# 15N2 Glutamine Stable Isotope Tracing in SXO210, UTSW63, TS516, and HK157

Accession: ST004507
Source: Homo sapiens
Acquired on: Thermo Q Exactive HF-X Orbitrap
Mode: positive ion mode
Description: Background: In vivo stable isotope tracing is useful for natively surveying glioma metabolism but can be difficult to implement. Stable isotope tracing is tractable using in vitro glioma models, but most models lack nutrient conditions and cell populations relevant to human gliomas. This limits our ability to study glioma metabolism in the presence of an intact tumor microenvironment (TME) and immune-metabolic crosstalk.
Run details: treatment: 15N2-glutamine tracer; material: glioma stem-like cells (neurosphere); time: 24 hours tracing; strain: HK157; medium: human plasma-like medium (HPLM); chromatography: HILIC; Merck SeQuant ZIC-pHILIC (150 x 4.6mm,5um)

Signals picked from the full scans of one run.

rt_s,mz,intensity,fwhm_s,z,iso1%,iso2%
770,144.065,7.6e4,16,-,-,-
770,581.972,7.4e4,14,-,-,-
770,286.054,7.0e4,9,-,-,-
770,479.977,6.5e4,12,-,-,-
770,523.940,5.9e4,6,-,-,-
770,597.945,5.4e4,13,-,-,-
770,200.058,4.8e4,34,-,-,-
770,555.144,4.2e4,6,-,-,-
770,112.075,4.0e4,28,-,-,-
770,424.010,3.0e4,8,-,-,-
770,442.020,2.7e4,8,-,-,-
770,239.105,2.5e4,18,-,-,-
770,160.096,2.5e4,46,-,-,-
772,304.065,2.6e5,10,1,17,-
772,84.044,1.8e5,21,-,-,-
772,403.995,1.5e5,10,-,-,-
772,248.034,1.1e5,14,-,-,-
772,213.097,1.1e5,53,-,-,-
772,88.112,7.6e4,14,-,-,-
772,346.046,3.1e4,13,-,-,-
772,476.795,2.2e4,9,-,-,-
773,206.066,3.1e4,84,-,-,-
773,121.101,2.8e4,23,-,-,-
773,204.097,2.2e4,9,-,-,-
774,276.961,5.4e4,44,-,-,-
774,72.081,3.0e4,44,-,-,-
774,372.070,3.0e4,29,-,-,-
774,194.997,2.8e4,54,-,-,-
774,134.936,2.4e4,9,-,-,-
774,271.016,2.4e4,10,-,-,-
775,164.091,4.1e4,26,-,-,-
775,228.231,3.8e4,18,-,-,-
775,110.071,3.1e4,8,-,-,-
775,134.117,2.9e4,109,-,-,-
775,270.021,2.7e4,41,-,-,-
775,317.003,2.3e4,20,-,-,-
776,96.044,6.2e4,9,-,-,-
776,129.102,5.4e4,21,-,-,-
776,363.045,4.9e4,21,-,-,-
776,129.065,4.5e4,15,-,-,-
776,292.934,3.7e4,23,-,-,-
776,118.065,3.0e4,74,-,-,-
776,269.098,2.9e4,32,-,-,-
777,126.970,2.7e5,27,-,-,-
777,250.024,1.4e5,34,-,-,-
777,148.116,1.2e5,13,-,-,-
777,254.979,8.3e4,18,-,-,-
777,172.975,6.3e4,25,-,-,-
777,375.007,5.4e4,9,-,-,-
777,207.050,4.0e4,25,-,-,-
777,169.094,3.5e4,18,-,-,-
777,188.908,2.3e4,14,-,-,-
779,140.985,1.9e5,35,-,-,-
779,136.061,1.6e5,35,-,-,-
779,191.076,8.7e4,16,-,-,-
779,310.200,5.8e4,20,-,-,-
779,327.078,3.8e4,25,-,-,-
779,166.086,3.5e4,22,-,-,-
779,419.314,3.0e4,20,-,-,-
779,338.907,2.9e4,12,-,-,-
779,370.121,2.7e4,7,-,-,-
779,294.876,2.4e4,12,-,-,-
779,353.933,2.3e4,18,-,-,-
779,115.050,2.2e4,12,-,-,-
779,157.097,2.2e4,9,-,-,-
779,105.074,2.2e4,32,-,-,-
779,293.097,2.2e4,32,-,-,-
780,90.074,5.0e4,8,-,-,-
780,385.027,4.7e4,8,-,-,-
780,232.997,3.3e4,21,-,-,-
780,168.945,2.9e4,16,-,-,-
780,143.106,2.4e4,11,-,-,-
781,193.001,6.5e4,27,-,-,-
781,270.953,4.7e4,39,-,-,-
781,167.996,4.6e4,19,-,-,-
781,311.133,2.9e4,51,-,-,-
781,650.394,2.6e4,12,-,-,-
781,85.028,2.2e4,8,-,-,-
782,316.949,5.3e4,7,-,-,-
782,122.074,2.5e4,16,-,-,-
782,110.060,2.2e4,13,-,-,-
784,405.198,4.9e4,26,-,-,-
784,139.050,3.2e4,18,-,-,-
784,222.054,2.6e4,18,-,-,-
784,115.094,2.5e4,28,-,-,-
784,85.076,2.5e4,18,-,-,-
784,533.836,2.3e4,7,-,-,-
784,263.081,2.3e4,11,-,-,-
786,228.195,3.2e4,25,-,-,-
786,122.089,2.2e4,9,-,-,-
787,545.996,2.8e4,18,-,-,-
787,160.096,2.2e4,14,-,-,-
788,510.837,2.5e4,13,-,-,-
788,313.112,2.2e4,21,-,-,-
789,179.990,3.7e4,21,-,-,-
789,252.048,3.7e4,25,-,-,-
789,132.084,3.0e4,28,-,-,-
789,224.062,3.0e4,26,-,-,-
789,195.122,2.9e4,8,-,-,-
789,195.087,2.4e4,21,-,-,-
